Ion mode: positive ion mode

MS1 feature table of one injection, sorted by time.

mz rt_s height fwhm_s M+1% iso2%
220.026 574 5.2e3 3 - -
125.084 577 2.3e4 140 - -
137.106 578 4.1e3 146 - -
217.104 578 9.9e3 29 - -
236.070 578 4.3e3 3 - -
124.200 579 4.2e3 59 - -
220.026 579 4.9e3 5 - -
429.371 584 1.3e4 5 - -
236.073 584 4.8e3 3 11 -
217.104 585 9.7e3 12 - -
217.101 595 8.9e3 3 - -
236.070 599 5.1e3 5 - -
338.342 600 1.3e4 2 - -
141.000 600 1.1e4 1 - -
393.214 600 8.9e3 2 - -
316.931 600 7.4e3 2 - -
167.992 600 5.9e3 2 - -
532.381 601 5.9e3 7 - -
359.241 601 5.3e3 46 - -
229.139 602 8.5e3 92 - -
109.075 602 7.0e3 146 - -
413.263 602 4.2e3 7 - -
217.101 604 9.5e3 7 - -
810.598 604 4.3e3 22 - -
305.156 605 4.3e3 38 - -
808.580 606 6.8e3 35 - -
217.104 607 9.7e3 1 - -
620.435 608 4.1e3 54 - -
234.040 608 1.6e4 18 16 -
558.484 608 1.3e4 4 37 9
810.593 608 4.4e3 14 - -
217.101 609 1.0e4 2 - -
518.489 609 7.7e3 4 40 12
234.037 610 1.5e4 2 15 -
581.364 611 5.8e3 13 - -
429.583 612 4.7e3 3 20 -
445.364 612 7.7e3 5 35 -
217.101 613 9.5e3 3 - -
236.070 614 5.7e3 13 - -
359.237 614 5.0e3 25 23 -
488.356 614 4.4e3 32 - -
217.104 614 9.9e3 3 - -
532.386 614 5.5e3 16 36 -
581.360 614 4.7e3 2 - -
279.089 615 7.5e3 2 - -
234.037 615 1.5e4 12 16 -
261.127 617 8.8e3 5 - -
279.089 621 6.0e3 3 - -
217.101 622 9.5e3 6 - -
236.070 622 5.9e3 14 - -
760.587 624 8.7e3 5 - -
261.130 625 8.7e3 6 - -
279.089 625 7.2e3 4 - -
234.037 628 1.5e4 4 - -
234.040 628 1.6e4 4 - -
220.023 629 5.8e3 53 - -
149.929 629 8.5e3 9 - -
140.999 630 1.2e4 2 - -
338.345 630 9.3e3 2 - -
393.214 630 7.6e3 2 - -
167.992 630 7.4e3 3 - -
111.090 631 1.3e4 4 11 -
150.101 631 7.2e3 8 - -
756.552 631 5.2e3 4 - -
97.074 632 8.6e3 5 - -
149.081 633 4.6e3 6 - -
125.084 633 2.5e4 5 - -
198.183 633 3.0e4 64 13 -
102.126 634 2.2e4 6 7 -
234.037 634 6.9e3 3 - -
279.092 634 9.1e3 5 20 -
488.357 634 4.3e3 3 31 -
254.138 634 5.3e3 2 - -
106.059 635 2.6e4 2 - -
145.263 635 1.4e4 1 - -
229.139 635 1.3e4 3 - -
149.929 635 1.3e4 2 - -
185.113 635 1.0e4 4 - -
326.875 635 5.5e3 3 18 -
425.214 635 5.4e3 3 - -
437.190 635 4.9e3 3 28 -
588.532 635 4.8e3 5 - -
447.904 635 4.7e3 3 - -
338.339 635 4.1e3 2 - -
158.963 635 2.7e4 3 - -
118.121 635 2.5e4 6 - -
669.418 635 2.4e4 2 - -
361.234 635 2.0e4 3 22 -
236.070 635 1.8e4 3 - -
217.104 635 1.8e4 3 - -
359.239 635 1.8e4 3 - -
166.105 635 1.5e4 6 - -
713.443 635 1.2e4 2 34 -
121.965 635 1.2e4 2 - -
138.101 635 9.1e3 143 - -
301.074 635 7.4e3 3 - -
441.298 635 4.9e3 2 - -
191.126 635 4.5e3 2 - -
177.111 635 4.3e3 6 - -
148.085 635 1.4e4 3 - -
